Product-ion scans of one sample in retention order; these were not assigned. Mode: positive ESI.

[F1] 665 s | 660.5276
intense [> 50 %] | 563.1416
moderate [10–50 %] | 545.1044, 291.0015, 272.9908, 564.1740, 580.7988, 581.1566, 535.1138, 581.5618
faint [≤ 10 %] | 580.5266

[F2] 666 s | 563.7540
intense [> 50 %] | 545.1282
moderate [10–50 %] | 546.0468, 527.1868, 535.1637, 517.1479, 475.1185, 369.0395, 501.1287, 528.1743
faint [≤ 10 %] | 273.0192

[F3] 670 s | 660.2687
intense [> 50 %] | 563.2018, 545.0699
moderate [10–50 %] | 290.9957, 564.0736, 272.9864, 581.1320, 546.0388, 563.6569, 581.6461, 535.0792

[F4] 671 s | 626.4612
intense [> 50 %] | 563.1525, 545.0974
moderate [10–50 %] | 546.1361, 581.2057, 272.9886, 564.1630, 290.9678, 535.1378, 312.9739, 334.9771

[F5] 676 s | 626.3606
intense [> 50 %] | 545.1121, 563.1295
moderate [10–50 %] | 273.0051, 546.1162, 581.1759, 535.1379, 291.0345, 564.1859, 334.9941, 527.1125

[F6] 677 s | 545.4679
intense [> 50 %] | 527.1396, 517.1028, 369.0456
moderate [10–50 %] | 499.1232, 518.1147, 528.0631, 501.0857, 272.9910, 327.0537, 273.9546

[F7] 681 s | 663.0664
intense [> 50 %] | 564.1325, 563.0897, 581.0281, 582.8535
moderate [10–50 %] | 537.0867, 545.1617, 535.1520, 563.3075, 582.5892, 502.0165

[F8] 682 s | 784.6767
intense [> 50 %] | 603.1461, 765.3042, 767.2195, 766.4083
moderate [10–50 %] | 764.4109, 700.1698, 751.4995, 641.1245, 559.0415, 609.2318

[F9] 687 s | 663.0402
intense [> 50 %] | 581.1188, 563.1167
moderate [10–50 %] | 581.8070, 545.1517, 564.0844, 581.4802, 582.1493, 582.5761, 565.1880, 582.9993

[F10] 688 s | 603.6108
intense [> 50 %] | 559.1877, 515.1929
moderate [10–50 %] | 560.1711, 585.2042, 516.1816, 541.1901, 312.9866, 269.0244, 349.0157
faint [≤ 10 %] | 365.0340

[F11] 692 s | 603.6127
intense [> 50 %] | 559.1726, 515.1674
moderate [10–50 %] | 560.1990, 561.2267, 585.1630, 312.9766, 541.1104, 516.1469, 586.1116, 517.1038

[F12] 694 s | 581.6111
intense [> 50 %] | 537.1426, 545.1248, 563.1381, 519.1766
moderate [10–50 %] | 546.1013, 501.1071, 538.1326, 535.1754, 564.1207, 273.0004

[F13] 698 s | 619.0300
intense [> 50 %] | 538.0297
moderate [10–50 %] | 538.2448, 520.0587, 461.1664, 537.2221, 534.9850, 601.2700, 539.0043, 575.1487, 537.6243

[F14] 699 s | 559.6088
intense [> 50 %] | 515.1309
moderate [10–50 %] | 541.1042, 516.1237, 365.0363, 517.1652, 542.1461
faint [≤ 10 %] | 312.9283, 268.9900

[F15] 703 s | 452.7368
intense [> 50 %] | 312.2015
moderate [10–50 %] | 313.2310, 310.2258
faint [≤ 10 %] | 172.1043, 184.1556

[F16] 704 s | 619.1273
intense [> 50 %] | 538.1394, 575.1281, 601.1497, 535.1176, 617.2902
moderate [10–50 %] | 520.2216, 599.2909, 602.5383, 603.1144, 602.1389

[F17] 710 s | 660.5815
intense [> 50 %] | 563.1370, 545.1040
moderate [10–50 %] | 564.1503, 546.1266, 290.9715, 581.0699, 273.0101, 537.1750, 563.6223, 535.1229

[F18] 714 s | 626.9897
intense [> 50 %] | 583.2058, 312.9328
moderate [10–50 %] | 335.0252, 563.1151, 584.1686, 545.1647, 609.4716, 581.2296, 537.0695, 607.2451

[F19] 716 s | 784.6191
intense [> 50 %] | 767.3713
moderate [10–50 %] | 782.5977, 749.3278, 703.2222, 765.0648, 565.1084, 723.3423, 579.2067, 765.4346, 499.2001

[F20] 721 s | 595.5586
intense [> 50 %] | 551.1760
moderate [10–50 %] | 437.0206, 552.1479
faint [≤ 10 %] | 437.9669, 312.9761

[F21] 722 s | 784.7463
intense [> 50 %] | 701.1703, 782.9552, 767.5079, 703.0079, 523.1263, 765.2159, 739.4375, 504.8191
moderate [10–50 %] | 768.2739, 601.0956

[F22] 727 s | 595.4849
intense [> 50 %] | 551.1806
moderate [10–50 %] | 552.1638, 437.0652, 226.8488, 438.1575
faint [≤ 10 %] | 465.2309, 578.2523, 553.0685, 431.0583, 464.9099

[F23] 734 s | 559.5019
intense [> 50 %] | 515.1755
moderate [10–50 %] | 516.1890, 541.1475, 542.1581
faint [≤ 10 %] | 517.1181, 434.0339, 487.1531, 435.0617, 477.0622

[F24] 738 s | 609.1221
intense [> 50 %] | 330.9565, 312.9876
moderate [10–50 %] | 313.9747, 331.9472
faint [≤ 10 %] | 258.9388

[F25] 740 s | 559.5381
intense [> 50 %] | 515.1716, 477.0868
moderate [10–50 %] | 517.1710, 516.1630, 541.1725, 478.0628, 543.1616
faint [≤ 10 %] | 434.0139, 542.0023, 403.0523

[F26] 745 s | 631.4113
intense [> 50 %] | 319.0905, 375.0683
moderate [10–50 %] | 334.9295, 272.9634, 291.0245, 611.3486, 585.1427, 277.0173, 613.3018, 319.9988

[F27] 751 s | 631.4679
intense [> 50 %] | 319.0759, 375.0814, 272.9505, 295.0376, 290.9842
moderate [10–50 %] | 334.9900, 277.0532, 585.2123, 202.9962, 220.9942

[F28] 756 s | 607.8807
intense [> 50 %] | 312.9771
moderate [10–50 %] | 313.9682, 314.9958

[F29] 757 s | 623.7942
intense [> 50 %] | 579.2239
moderate [10–50 %] | 580.2100, 465.0256, 312.9736
faint [≤ 10 %] | 466.0360, 330.9484, 581.1792, 605.2645, 607.3785, 497.1357

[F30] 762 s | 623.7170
intense [> 50 %] | 579.2186
moderate [10–50 %] | 580.1902, 464.9902, 465.1448
faint [≤ 10 %] | 581.3078, 312.9078, 330.9169, 604.3361, 566.2600, 497.0793

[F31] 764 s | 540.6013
intense [> 50 %] | 311.2021, 256.0709, 326.9060, 523.2125, 257.0754
moderate [10–50 %] | 340.0844, 232.8346, 283.0566, 383.2391, 458.9000

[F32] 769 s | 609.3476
intense [> 50 %] | 314.9789, 330.9772, 312.9915
moderate [10–50 %] | 315.9613, 463.0656, 591.4265, 317.0114, 445.1727
faint [≤ 10 %] | 331.9399, 314.0156

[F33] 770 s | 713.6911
intense [> 50 %] | 561.1555
moderate [10–50 %] | 632.1791, 440.9891, 562.1871, 669.2800, 633.2017, 617.2540, 312.9791, 670.3185, 503.1327

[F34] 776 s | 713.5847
intense [> 50 %] | 561.1108, 669.2966, 632.1785, 433.0854, 667.2579, 617.2115, 631.1887, 440.9783
moderate [10–50 %] | 695.3102, 696.2889

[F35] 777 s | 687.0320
intense [> 50 %] | 597.3087, 667.3805
moderate [10–50 %] | 668.4488, 603.9570, 669.3342, 276.8073, 599.2920, 597.7601, 602.8653, 543.1731

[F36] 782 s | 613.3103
intense [> 50 %] | 595.3028
moderate [10–50 %] | 316.9879, 596.2941, 319.0498, 335.0305, 331.0034
faint [≤ 10 %] | 513.2565, 594.4836, 320.0113, 283.2156

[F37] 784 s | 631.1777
intense [> 50 %] | 611.2615, 319.0535, 375.0101, 612.3184
moderate [10–50 %] | 613.3968, 585.1901, 529.1633, 586.1334, 471.1787, 491.2261

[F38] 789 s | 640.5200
intense [> 50 %] | 283.0798
moderate [10–50 %] | 622.3259, 597.3152, 494.1492, 605.3462, 594.9763, 347.9727, 457.0762, 311.1386, 345.0202

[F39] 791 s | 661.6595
intense [> 50 %] | 404.9477, 495.3585, 535.1156, 645.5385, 463.1204, 320.9910
moderate [10–50 %] | 579.2023, 644.3142, 607.1818, 631.3190

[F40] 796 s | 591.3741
intense [> 50 %] | 312.9914, 509.1577
moderate [10–50 %] | 510.0792
faint [≤ 10 %] | 475.2029, 574.3761, 313.9086, 575.3214, 487.2310, 255.0538, 348.9281

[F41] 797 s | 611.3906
intense [> 50 %] | 330.9658
moderate [10–50 %] | 593.2947, 311.1785
faint [≤ 10 %] | 592.7114, 565.3014, 331.9581, 595.3005, 312.8167, 594.1620, 569.3290

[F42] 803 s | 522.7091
intense [> 50 %] | 298.1733, 270.1557
moderate [10–50 %] | 299.2131, 271.0820
faint [≤ 10 %] | 268.2778, 478.3217, 485.0870, 296.1565, 380.9904, 505.1700

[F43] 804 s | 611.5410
intense [> 50 %] | 330.9591
moderate [10–50 %] | 283.9569, 220.9914, 458.1099, 595.2983, 567.4810, 536.2153, 511.1493, 318.0095, 498.3669

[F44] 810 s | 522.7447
intense [> 50 %] | 270.1437, 298.2509
moderate [10–50 %] | 299.1257, 504.2762, 475.9594, 480.0844, 176.8657, 416.0532, 440.2103
faint [≤ 10 %] | 242.9282

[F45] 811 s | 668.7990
intense [> 50 %] | 283.0801, 649.3369, 629.2122, 463.0239, 624.4358, 499.2326
moderate [10–50 %] | 374.9611, 397.1186, 634.1786, 521.1782

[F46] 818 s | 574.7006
intense [> 50 %] | 557.3787, 538.4284, 555.2059, 556.3279, 394.0818
moderate [10–50 %] | 388.1469, 532.9280, 556.0455, 371.1828, 290.9916

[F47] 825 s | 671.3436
intense [> 50 %] | 669.2914, 335.0273
moderate [10–50 %] | 561.2319, 543.2244, 391.0494, 253.0537, 559.0621, 418.9594, 559.3249, 654.4285

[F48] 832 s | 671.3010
intense [> 50 %] | 625.2166, 669.4165, 391.0385, 334.9197, 613.3517
moderate [10–50 %] | 336.0032, 652.2504, 335.1093, 333.0664, 418.8657

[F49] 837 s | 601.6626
intense [> 50 %] | 348.9390, 419.0218, 584.2411, 535.2749, 260.9281
moderate [10–50 %] | 275.1469, 557.4122, 391.0845, 574.1779, 381.0533

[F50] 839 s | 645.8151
intense [> 50 %] | 485.1075, 267.9282, 565.1523, 585.3936
moderate [10–50 %] | 198.8090, 616.3657, 355.0551, 626.5200, 599.3003, 517.0067

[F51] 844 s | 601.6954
intense [> 50 %] | 582.4137, 583.5372
moderate [10–50 %] | 582.8588, 447.1158, 584.4618, 371.0532, 521.4282, 548.4907, 553.0844, 208.9595

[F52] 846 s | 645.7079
intense [> 50 %] | 544.3684, 629.5690, 335.0288, 599.4592, 565.2344
moderate [10–50 %] | 532.1398, 422.8685, 627.4914, 626.5215, 391.1157

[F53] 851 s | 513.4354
intense [> 50 %] | 495.1246
moderate [10–50 %] | 326.9595, 385.2405, 441.0530, 496.2719, 491.0846, 431.0880, 274.9596, 262.8345, 445.0949

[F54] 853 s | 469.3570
intense [> 50 %] | 451.0519, 270.1012, 379.0847
moderate [10–50 %] | 268.0854, 137.1156, 200.9591, 397.0835, 334.8654, 443.1786, 423.0846

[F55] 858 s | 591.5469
intense [> 50 %] | 573.1691, 263.1942, 376.9909, 405.2135
moderate [10–50 %] | 328.8030, 509.1476, 436.9073, 323.1155, 404.9367, 531.2408

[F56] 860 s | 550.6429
intense [> 50 %] | 298.2139
moderate [10–50 %] | 498.4591, 533.3056, 464.9909, 535.2415, 434.0844, 299.2515, 194.8338, 281.1783, 490.4906

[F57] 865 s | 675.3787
intense [> 50 %] | 657.1702, 335.0056, 336.1111
moderate [10–50 %] | 565.4906, 563.1231, 657.9603, 615.1484, 619.3344, 561.2791, 283.1158

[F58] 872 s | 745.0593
intense [> 50 %] | 663.3386, 664.3346
moderate [10–50 %] | 665.2918
faint [≤ 10 %] | 607.2761, 608.2601, 551.0991, 664.8490

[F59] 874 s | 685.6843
intense [> 50 %] | 515.1224, 628.6781, 404.9319, 332.0899
moderate [10–50 %] | 667.4510, 570.3041, 605.1332, 545.0852, 275.9284, 667.2797

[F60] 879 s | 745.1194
intense [> 50 %] | 664.3517, 663.3506
moderate [10–50 %] | 665.2554
faint [≤ 10 %] | 607.2882, 675.3453, 676.1904, 601.3657, 430.8361

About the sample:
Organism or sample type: Fungi
Instrument: amaZon X
Study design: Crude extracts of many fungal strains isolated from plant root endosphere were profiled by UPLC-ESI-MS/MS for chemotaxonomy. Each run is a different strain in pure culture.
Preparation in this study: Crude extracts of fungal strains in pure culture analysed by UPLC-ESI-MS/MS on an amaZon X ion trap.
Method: UPLC-ESI-MS/MS, amaZon X
Material: crude extract of pure fungal culture
Setting: root endosphere isolate
Data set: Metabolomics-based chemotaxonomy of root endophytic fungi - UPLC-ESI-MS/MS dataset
